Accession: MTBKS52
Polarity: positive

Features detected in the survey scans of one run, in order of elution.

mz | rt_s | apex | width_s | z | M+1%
705.706 | 1019 | 1.7e1 | 6 | - | -
497.499 | 1019 | 1.5e1 | 5 | - | -
593.587 | 1019 | 4.4e1 | 4 | - | -
506.468 | 1019 | 2.8e1 | 15 | - | -
542.573 | 1019 | 2.7e1 | 2 | - | -
228.198 | 1020 | 6.2e1 | 4 | - | -
674.656 | 1020 | 4.5e1 | 4 | - | -
266.172 | 1020 | 3.1e1 | 4 | - | -
357.266 | 1020 | 1.9e1 | 5 | - | -
595.585 | 1020 | 5.0e1 | 8 | - | -
612.651 | 1020 | 2.5e1 | 5 | - | -
701.676 | 1020 | 1.8e1 | 4 | - | -
652.661 | 1021 | 5.7e1 | 5 | 1 | 55
591.563 | 1021 | 5.0e1 | 4 | - | -
617.590 | 1021 | 3.4e1 | 4 | - | -
484.494 | 1021 | 3.2e1 | 3 | - | -
571.482 | 1021 | 2.2e1 | 8 | - | -
728.708 | 1021 | 1.6e1 | 4 | - | -
685.644 | 1021 | 1.6e1 | 8 | - | -
955.642 | 1021 | 1.3e1 | 3 | - | -
607.593 | 1021 | 5.2e1 | 4 | - | -
605.573 | 1021 | 4.6e1 | 4 | - | -
663.655 | 1021 | 3.5e1 | 4 | - | -
584.606 | 1021 | 3.5e1 | 7 | - | -
1027.563 | 1021 | 3.0e1 | 6 | - | -
533.470 | 1021 | 2.4e1 | 3 | - | -
490.429 | 1021 | 2.1e1 | 4 | - | -
479.431 | 1021 | 1.6e1 | 4 | - | -
746.732 | 1021 | 1.5e1 | 3 | - | -
756.697 | 1021 | 1.3e1 | 4 | - | -
1042.802 | 1021 | 1.1e1 | 4 | - | -
621.603 | 1022 | 5.9e1 | 4 | - | -
600.535 | 1022 | 5.1e1 | 4 | - | -
611.624 | 1022 | 4.0e1 | 4 | - | -
500.517 | 1022 | 2.9e1 | 5 | - | -
732.720 | 1022 | 2.2e1 | 8 | - | -
399.303 | 1022 | 4.8e1 | 5 | - | -
670.633 | 1022 | 4.3e1 | 8 | - | -
603.557 | 1022 | 4.0e1 | 5 | - | -
684.643 | 1022 | 3.4e1 | 5 | - | -
